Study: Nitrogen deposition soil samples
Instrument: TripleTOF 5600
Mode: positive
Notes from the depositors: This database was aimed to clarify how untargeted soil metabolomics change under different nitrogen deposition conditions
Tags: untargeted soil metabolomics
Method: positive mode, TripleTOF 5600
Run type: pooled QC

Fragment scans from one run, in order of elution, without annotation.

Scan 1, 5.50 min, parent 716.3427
105.0709 | 274
121.0668 | 64
129.0541 | 29
267.1229 | 118
277.2175 | 24
281.1115 | 58
287.0958 | 25
294.2455 | 122
295.2477 | 94
313.2671 | 48
329.1581 | 26
330.2630 | 50
369.1717 | 77
387.1815 | 1000
388.1798 | 50
404.2116 | 288
409.1644 | 29
409.1722 | 37

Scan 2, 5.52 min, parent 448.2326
46.0716 | 78
83.0500 | 52
93.0678 | 37
93.0752 | 111
105.0693 | 1000
111.0442 | 40
121.0638 | 389
129.0587 | 65
147.0633 | 337
267.1216 | 31
387.1800 | 679

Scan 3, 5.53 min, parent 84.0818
40.0194 | 29
41.0422 | 410
42.0365 | 1000
43.0573 | 178

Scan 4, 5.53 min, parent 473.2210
105.0692 | 77
131.0493 | 137
133.0629 | 109
137.0601 | 297
161.0595 | 89
163.0784 | 127
179.0744 | 160
193.0867 | 512
215.0715 | 453
279.1027 | 217
289.0880 | 127
307.0963 | 1000
321.1105 | 224
339.1328 | 156
357.1276 | 151
441.1907 | 312
441.2073 | 252
455.3170 | 85

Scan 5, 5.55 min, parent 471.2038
124.9913 | 718
147.0434 | 288
151.0751 | 307
163.0358 | 726
177.0526 | 297
179.0724 | 336
207.0660 | 462
219.0297 | 289
313.0614 | 247
337.1033 | 692
339.0867 | 771
369.1413 | 429
397.1290 | 890
415.1273 | 654
425.1182 | 575
435.2912 | 524
453.1978 | 297
471.1972 | 1000

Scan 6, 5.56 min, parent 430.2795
161.0941 | 149
174.9900 | 62
203.1048 | 551
259.1693 | 1000

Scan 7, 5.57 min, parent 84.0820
41.0423 | 218
42.0376 | 1000
43.0572 | 147
57.9356 | 28

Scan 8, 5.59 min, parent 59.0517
41.0439 | 40
42.0173 | 27
42.8951 | 51
43.0204 | 1000
53.0059 | 37
59.0507 | 138

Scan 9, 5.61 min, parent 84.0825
41.0410 | 312
42.0363 | 1000
43.0559 | 98
57.9362 | 39

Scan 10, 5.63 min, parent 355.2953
46.0710 | 184
55.0567 | 100
73.0481 | 270
95.0843 | 44
107.0507 | 47
123.1128 | 150
149.0998 | 275
151.1068 | 333
159.1148 | 57
267.0011 | 221
275.2015 | 487
275.2180 | 150
284.0734 | 380
292.1563 | 231
292.2329 | 617
292.2505 | 77
293.2108 | 1000

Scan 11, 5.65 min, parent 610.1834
73.0475 | 83
147.0666 | 39
221.0849 | 156
266.9971 | 343
281.0542 | 555
326.9640 | 29
355.0684 | 1000
610.1790 | 179

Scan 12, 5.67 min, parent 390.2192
73.0453 | 23
83.0534 | 48
91.0512 | 76
105.0702 | 150
107.0483 | 315
111.0463 | 84
119.0873 | 29
131.0849 | 30
133.0622 | 457
143.0848 | 32
147.0810 | 97
155.0698 | 99
163.0684 | 254
163.0748 | 34
173.0761 | 454
181.0876 | 107
373.1783 | 1000

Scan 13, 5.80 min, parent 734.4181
233.1685 | 44
261.1618 | 42
274.2766 | 344
287.1695 | 39
290.1475 | 59
320.3157 | 98
332.2088 | 158
587.3570 | 42
621.3386 | 101
674.2814 | 60
699.4167 | 46
706.4457 | 92
716.3657 | 62
716.4019 | 139
717.3366 | 201
717.4005 | 116
717.4427 | 46
734.4233 | 1000

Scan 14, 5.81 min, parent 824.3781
69.0359 | 367
155.0711 | 1000
241.1065 | 499
259.1190 | 453
273.1327 | 332
327.1481 | 218
345.1528 | 355
431.1922 | 542
445.2148 | 339
463.2221 | 519
517.2347 | 388
635.2852 | 304
721.3394 | 459
771.4333 | 446
771.4451 | 279
789.4507 | 226
807.3581 | 228
807.3929 | 571

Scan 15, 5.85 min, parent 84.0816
41.0434 | 154
42.0365 | 1000
43.0570 | 136
53.0042 | 22
57.9349 | 45

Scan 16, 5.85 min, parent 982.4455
69.0363 | 35
88.0740 | 40
132.1057 | 28
155.0699 | 116
241.1128 | 108
242.2466 | 28
327.1458 | 98
345.1459 | 62
345.1599 | 163
363.1712 | 46
413.1904 | 37
431.1990 | 138
499.2229 | 182
517.2283 | 82
535.2494 | 182
879.3988 | 107
965.4476 | 38
982.4349 | 1000

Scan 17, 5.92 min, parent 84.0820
41.0419 | 95
42.0374 | 1000
43.0578 | 154
57.9364 | 21

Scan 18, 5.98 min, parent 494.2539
80.0498 | 1000
107.0853 | 35
119.0849 | 478
135.0797 | 99
281.1379 | 46
415.2115 | 138

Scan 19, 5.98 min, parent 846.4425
119.0857 | 236
135.0806 | 82
281.1390 | 103
295.1177 | 28
397.2004 | 28
415.2110 | 1000
432.2383 | 233

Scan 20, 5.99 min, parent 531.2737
80.0500 | 24
91.0546 | 33
111.0443 | 21
119.0860 | 1000
133.0652 | 139
135.0805 | 21
263.1273 | 88
397.2011 | 45
411.1723 | 37
531.2754 | 195

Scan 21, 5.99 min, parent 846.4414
119.0852 | 268
135.0802 | 101
281.1384 | 135
295.1168 | 35
397.2025 | 36
415.2098 | 1000
432.2366 | 241

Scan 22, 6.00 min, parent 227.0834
77.0400 | 89
80.9637 | 78
82.9816 | 360
84.9599 | 140
87.0170 | 201
91.0531 | 616
92.0595 | 83
94.9799 | 224
98.9746 | 300
105.0701 | 280
107.0847 | 1000
110.9739 | 424
112.9924 | 92
119.0820 | 87
124.9913 | 177
135.0786 | 375
136.9904 | 211
140.9832 | 103

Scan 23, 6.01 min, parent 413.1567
119.0848 | 202
121.0636 | 129
133.0626 | 270
151.0729 | 227
161.0592 | 172
163.0388 | 236
179.0698 | 1000
191.0717 | 162
206.0744 | 186
219.1012 | 238
295.0600 | 276
329.1115 | 134
339.0925 | 295
345.0919 | 206
357.0885 | 303
357.1074 | 140
395.3531 | 798
411.1402 | 375

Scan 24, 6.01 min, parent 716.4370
119.0845 | 266
127.0379 | 24
135.0793 | 113
281.1374 | 134
302.1606 | 97
302.2655 | 109
304.1206 | 36
415.2103 | 1000
416.1977 | 28
432.2361 | 195
437.1922 | 582
438.1906 | 539
500.1662 | 568
716.4341 | 224

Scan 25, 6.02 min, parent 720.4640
119.0852 | 340
135.0811 | 91
281.1327 | 45
306.2679 | 38
415.2092 | 1000
432.2412 | 274
437.2003 | 20

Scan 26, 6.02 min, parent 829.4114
119.0855 | 641
129.0562 | 24
133.0642 | 50
135.0812 | 97
147.0651 | 21
235.1501 | 22
263.1296 | 65
281.1378 | 105
295.1182 | 24
307.1160 | 49
397.2021 | 106
411.1812 | 51
415.2136 | 710
437.2095 | 21
499.1778 | 36
531.2717 | 1000
829.4236 | 34

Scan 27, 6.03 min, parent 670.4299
107.0846 | 58
119.0855 | 817
135.0801 | 233
147.0654 | 45
195.1124 | 54
239.1458 | 182
256.1743 | 91
256.2272 | 373
281.1393 | 88
415.2141 | 1000
416.2193 | 41
432.2339 | 48
438.1931 | 45
453.1609 | 53
499.1603 | 169
617.3932 | 107
635.3838 | 47
653.4180 | 43

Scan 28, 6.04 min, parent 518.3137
83.0520 | 39
87.0810 | 238
102.1282 | 65
111.0440 | 90
119.0872 | 1000
135.0768 | 162
173.0774 | 28
173.0969 | 56
441.2231 | 719
441.2589 | 90
462.1357 | 92

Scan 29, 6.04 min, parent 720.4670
119.0857 | 294
135.0763 | 89
147.0630 | 26
281.1394 | 143
295.1264 | 27
415.2112 | 1000
432.2295 | 144
432.2532 | 66

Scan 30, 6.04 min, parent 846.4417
119.0856 | 230
135.0803 | 70
281.1396 | 96
295.1186 | 23
397.2035 | 25
415.2117 | 1000
432.2387 | 237
